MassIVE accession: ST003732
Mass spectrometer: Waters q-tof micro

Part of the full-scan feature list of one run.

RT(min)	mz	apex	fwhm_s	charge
4.71	703.562	1.5e3	3	-
4.71	789.551	3.9e3	5	-
4.71	708.510	2.7e3	5	1
4.71	338.342	1.6e3	7	-
4.71	850.545	1.6e3	2	-
4.72	764.539	4.2e3	5	1
4.72	781.551	3.4e3	2	-
4.72	746.504	2.8e3	1	-
4.72	884.613	2.7e3	4	-
4.72	632.575	2.4e3	3	-
4.72	721.504	1.6e3	3	-
4.72	775.533	1.5e3	1	-
4.72	874.570	1.4e3	2	-
4.72	779.578	5.2e3	3	-
4.72	579.536	4.4e3	3	1
4.72	859.596	2.8e3	3	-
4.72	796.607	8.4e3	2	1
4.72	839.563	5.1e3	4	-
4.72	790.566	4.9e3	2	-
4.72	842.595	3.7e3	1	1
4.73	840.573	1.0e4	4	1
4.73	846.633	7.6e3	3	1
4.73	631.566	6.1e3	3	1
4.73	716.560	5.7e3	2	1
4.73	887.564	4.8e3	3	-
4.73	775.551	4.0e3	1	-
4.73	733.589	3.4e3	3	-
4.73	656.572	1.8e3	3	-
4.73	149.022	1.8e3	1	-
4.73	716.553	7.0e3	4	-
4.73	903.597	4.1e3	2	1
4.73	611.537	2.8e3	2	1
4.73	837.537	2.5e3	3	-
4.73	850.560	2.0e3	5	1
4.73	920.621	1.9e3	3	-
4.73	749.525	1.7e3	3	-
4.73	882.607	8.8e3	3	1
4.73	643.566	8.5e3	2	1
4.73	747.596	5.8e3	1	-
4.74	585.523	2.7e3	2	-
4.74	741.580	2.1e3	1	-
4.74	817.595	1.4e3	2	-
4.74	732.592	5.2e3	3	-
4.74	888.568	2.7e3	4	1
4.74	520.508	2.3e3	2	-
4.74	842.614	1.5e3	2	-
4.74	702.538	3.4e3	4	-
4.74	830.510	3.1e3	2	-
4.74	807.600	2.9e3	1	-
4.74	760.502	2.5e3	1	-
4.75	738.545	7.6e3	3	-
4.75	780.584	7.3e3	2	-
4.75	798.531	4.0e3	5	1
4.75	801.610	1.7e3	4	-
4.75	789.536	1.4e3	2	-
4.75	654.547	1.4e3	2	-
4.75	705.558	5.0e3	3	-
4.75	839.625	4.2e3	4	-
4.76	761.651	3.8e3	3	-
4.76	676.526	3.5e3	3	1
4.76	739.548	3.9e3	3	-
4.76	747.569	1.8e3	1	-
4.77	762.506	3.6e3	1	-
4.77	760.368	1.8e3	3	-
4.77	628.540	1.7e3	3	-
4.77	759.544	1.4e3	2	-
4.78	785.575	2.3e3	2	-
4.78	185.077	2.2e3	4	-
4.78	1149.851	1.7e3	4	2
4.78	766.551	1.6e3	2	2
4.79	735.076	7.3e3	1	-
4.79	735.220	5.6e3	1	1
4.79	716.524	2.6e3	4	-
4.79	736.372	2.3e3	2	-
4.79	735.489	1.8e3	3	-
4.79	735.366	1.5e3	1	2
4.79	760.247	2.1e3	2	-
4.79	761.489	2.6e3	3	-
4.80	746.373	1.6e3	2	-
4.80	840.580	3.3e3	3	-
4.80	760.319	2.4e3	2	-
4.80	110.004	1.4e3	2	-
4.81	760.251	1.9e3	1	-
4.81	780.059	1.7e3	6	-
4.81	760.174	1.4e3	2	-
4.81	761.328	3.0e3	6	-
4.81	1162.859	1.7e3	1	-
4.82	762.748	2.7e3	4	-
4.82	746.335	1.4e3	3	-
4.82	761.840	5.4e3	4	2
4.82	760.192	2.1e3	3	-
4.82	762.896	1.5e3	3	-
4.82	779.560	2.7e3	6	-
4.82	761.471	2.2e3	6	-
4.82	607.391	2.1e3	3	-
4.82	760.205	1.9e3	6	-
4.83	742.540	1.0e4	3	1
4.83	680.483	3.9e3	3	1
4.83	793.589	2.1e3	4	-
4.83	780.546	1.7e3	3	-
